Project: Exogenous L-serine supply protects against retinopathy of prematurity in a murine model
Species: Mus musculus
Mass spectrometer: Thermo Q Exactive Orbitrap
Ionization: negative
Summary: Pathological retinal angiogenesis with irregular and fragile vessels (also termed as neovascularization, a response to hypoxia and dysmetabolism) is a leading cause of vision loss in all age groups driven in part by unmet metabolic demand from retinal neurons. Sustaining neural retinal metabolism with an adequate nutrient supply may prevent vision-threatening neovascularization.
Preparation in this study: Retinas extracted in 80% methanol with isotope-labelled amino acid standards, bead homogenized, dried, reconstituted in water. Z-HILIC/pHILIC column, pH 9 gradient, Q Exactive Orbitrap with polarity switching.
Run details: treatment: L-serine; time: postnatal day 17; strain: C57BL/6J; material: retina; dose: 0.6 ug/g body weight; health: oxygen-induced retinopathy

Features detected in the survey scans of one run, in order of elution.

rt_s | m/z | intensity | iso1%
939 | 342.043 | 2.7e5 | -
952 | 112.050 | 2.1e5 | -
964 | 124.006 | 1.6e5 | -
981 | 154.946 | 9.1e5 | -
981 | 232.923 | 2.3e5 | -
982 | 166.982 | 2.0e5 | -
986 | 172.956 | 1.8e6 | -
986 | 196.993 | 1.8e5 | -
986 | 173.956 | 1.5e5 | 12
993 | 320.061 | 1.2e5 | 12
994 | 111.007 | 1.9e5 | -
997 | 114.935 | 2.1e5 | 2
999 | 238.890 | 1.6e7 | 0
999 | 260.872 | 6.0e5 | -
999 | 325.183 | 4.7e5 | -
999 | 394.845 | 2.5e5 | 10
999 | 297.152 | 2.2e5 | 16
999 | 478.789 | 1.8e5 | -
999 | 376.835 | 1.5e5 | 10
1000 | 316.868 | 9.9e5 | -
1000 | 158.924 | 6.5e5 | -
1000 | 311.167 | 5.6e5 | -
1000 | 298.857 | 3.2e5 | -
1000 | 78.958 | 3.0e5 | -
1000 | 118.941 | 2.4e5 | -
1000 | 276.846 | 1.2e5 | -
1005 | 96.959 | 5.1e5 | -
1005 | 339.199 | 3.5e5 | -
1009 | 174.946 | 4.3e5 | -
1011 | 234.912 | 2.1e5 | -
1012 | 252.923 | 1.8e5 | -
1085 | 174.953 | 1.4e5 | -
1093 | 124.006 | 1.1e5 | -
1098 | 166.982 | 3.7e5 | 2
1100 | 105.935 | 2.8e5 | -
1103 | 196.993 | 3.7e5 | 3
1106 | 76.969 | 8.3e5 | -
1109 | 155.945 | 1.2e5 | -
1112 | 173.956 | 2.3e5 | -
1120 | 172.956 | 2.5e6 | -
1120 | 154.946 | 1.3e6 | -
1177 | 117.927 | 2.2e5 | 6
1180 | 116.927 | 2.2e6 | -
1180 | 194.904 | 1.9e6 | -
1180 | 272.882 | 1.7e5 | -
1185 | 195.904 | 2.7e5 | -
1227 | 232.923 | 3.5e5 | -
1228 | 131.081 | 1.2e5 | 4
1291 | 76.969 | 9.6e5 | -
1291 | 114.935 | 2.1e5 | -
1291 | 162.959 | 1.9e5 | -
1291 | 228.931 | 1.4e5 | 2
1313 | 160.948 | 9.1e5 | -
1315 | 116.958 | 3.2e6 | 1
1315 | 236.860 | 1.3e6 | 2
1315 | 198.904 | 6.1e5 | 2
1315 | 154.914 | 3.6e5 | -
1315 | 292.826 | 1.4e5 | -
1316 | 72.968 | 4.3e5 | -
1316 | 358.798 | 2.3e5 | 3
1318 | 95.984 | 8.8e5 | -
1318 | 320.842 | 1.3e5 | -
1321 | 194.907 | 3.6e5 | -
1321 | 464.762 | 1.6e5 | -
1322 | 342.824 | 7.4e5 | 3
1324 | 260.878 | 2.5e6 | -
1324 | 138.940 | 2.2e6 | -
1324 | 448.788 | 4.1e5 | -
1324 | 328.848 | 2.4e5 | 4
1324 | 488.781 | 1.9e5 | -
1324 | 288.894 | 1.8e5 | -
1324 | 304.868 | 1.6e5 | -
1325 | 178.933 | 3.5e6 | 1
1325 | 310.876 | 2.2e6 | -
1325 | 350.869 | 1.3e6 | -
1325 | 366.843 | 1.1e6 | -
1325 | 432.814 | 6.8e5 | 5
1325 | 416.840 | 6.4e5 | -
1325 | 166.956 | 5.7e5 | 3
1325 | 206.910 | 4.2e5 | 2
1325 | 284.897 | 3.8e5 | -
1325 | 472.807 | 2.5e5 | -
1325 | 456.833 | 2.0e5 | -
1325 | 538.779 | 1.6e5 | 7
1325 | 140.938 | 1.3e5 | -
1327 | 162.959 | 6.4e6 | 1
1327 | 228.931 | 3.1e6 | 2
1327 | 122.966 | 2.5e6 | 1
1327 | 188.938 | 2.2e6 | 2
1327 | 140.977 | 9.4e5 | 1
1327 | 294.902 | 6.7e5 | 4
1327 | 268.923 | 6.0e5 | 2
1327 | 184.967 | 5.3e5 | 2
1327 | 400.867 | 2.1e5 | -
1327 | 96.987 | 2.0e5 | -
1328 | 244.905 | 4.4e6 | 2
1328 | 100.984 | 1.7e6 | 1
1328 | 334.895 | 5.2e5 | 3
1328 | 144.974 | 2.8e5 | -
1328 | 206.949 | 2.4e5 | -
